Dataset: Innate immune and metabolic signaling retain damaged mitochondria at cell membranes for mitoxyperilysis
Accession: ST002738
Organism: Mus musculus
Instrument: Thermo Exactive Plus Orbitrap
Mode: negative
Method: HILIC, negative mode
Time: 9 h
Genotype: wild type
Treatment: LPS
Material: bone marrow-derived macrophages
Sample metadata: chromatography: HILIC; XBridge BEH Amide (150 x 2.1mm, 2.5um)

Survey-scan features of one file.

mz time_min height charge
300.9862 12.25 1.5e5 -
327.1077 12.25 1.4e5 -
166.0180 12.25 1.3e5 -
75.2702 12.25 1.2e5 -
222.9680 12.25 1.2e5 -
299.9890 12.25 1.2e5 -
236.0787 12.25 1.2e5 -
140.9863 12.25 1.1e5 -
287.0549 12.25 1.1e5 -
225.2793 12.25 9.9e4 -
174.0231 12.25 9.7e4 -
187.0194 12.25 9.7e4 -
373.1019 12.25 9.1e4 -
131.0236 12.25 5.4e4 -
422.7095 12.25 5.4e4 -
187.0613 12.25 4.3e4 -
150.0254 12.25 4.1e4 -
112.0516 12.29 3.8e5 -
234.0804 12.29 3.5e5 -
568.2686 12.29 2.4e5 1
220.9709 12.29 1.8e5 -
205.0173 12.29 1.7e5 -
371.1047 12.29 1.4e5 -
148.0283 12.29 1.2e5 -
89.0151 12.29 1.2e5 -
199.0378 12.29 1.1e5 -
128.9992 12.29 8.2e4 -
312.0939 12.29 7.8e4 -
268.8010 12.29 7.7e4 -
116.9725 12.29 4.1e4 -
71.0134 12.33 1.6e5 -
251.0048 12.33 1.2e5 -
115.0207 12.33 9.2e4 -
89.0020 12.33 9.0e4 -
546.2830 12.33 8.2e4 -
243.0275 12.33 7.2e4 -
297.0843 12.33 7.1e4 -
127.8973 12.33 6.8e4 -
245.0778 12.33 5.4e4 -
219.0679 12.37 2.3e5 -
544.2674 12.37 9.8e4 -
208.0613 12.37 7.5e4 -
218.0719 12.37 6.7e4 -
260.0441 12.37 5.1e4 -
192.9981 12.37 4.9e4 -
96.9696 12.37 4.9e4 -
735.5044 12.37 4.3e4 -
71.0493 12.37 4.1e4 -
522.2831 12.41 9.9e5 1
251.0784 12.41 3.4e5 -
89.0023 12.41 1.0e5 -
238.0486 12.41 4.9e4 -
217.0346 12.41 4.3e4 -
130.9963 12.41 4.1e4 -
87.0086 12.45 4.2e5 -
89.0325 12.45 1.0e5 -
513.1543 12.45 5.8e4 -
89.0360 12.45 4.8e4 -
241.1193 12.49 2.1e5 -
520.2675 12.49 1.2e5 -
449.2038 12.49 1.2e5 -
224.0674 12.49 5.3e4 -
621.3063 12.53 1.0e6 1
623.3224 12.53 2.3e5 -
258.0551 12.53 1.6e5 -
157.0275 12.53 1.0e5 -
89.0149 12.53 9.6e4 -
89.0462 12.53 8.4e4 -
125.0011 12.53 6.5e4 -
72.9928 12.53 4.5e4 -
409.2362 12.53 4.4e4 -
309.1078 12.53 4.3e4 -
146.0459 12.53 4.2e4 -
111.0088 12.53 4.2e4 -
87.0087 12.57 4.6e5 -
137.0356 12.57 1.7e5 -
643.2904 12.57 1.6e5 1
645.3062 12.57 1.2e5 -
229.1344 12.57 1.0e5 -
133.0507 12.57 4.6e4 -
181.0718 12.57 4.4e4 -
114.0309 12.61 6.8e5 -
416.1285 12.61 9.0e4 1
187.0029 12.61 6.0e4 -
71.0496 12.61 5.8e4 -
291.1018 12.61 5.8e4 -
510.3193 12.61 5.0e4 -
121.0507 12.61 4.6e4 -
701.5152 12.61 4.1e4 -
193.0134 12.65 6.8e5 -
252.0875 12.65 4.8e5 1
97.0043 12.65 4.3e5 -
152.0232 12.65 3.1e5 -
494.2521 12.65 1.7e5 1
510.2832 12.65 7.8e4 -
350.1510 12.65 6.7e4 -
108.0204 12.65 5.7e4 -
89.0410 12.65 4.0e4 -
146.0822 12.69 4.6e5 -
195.0103 12.69 2.3e5 -
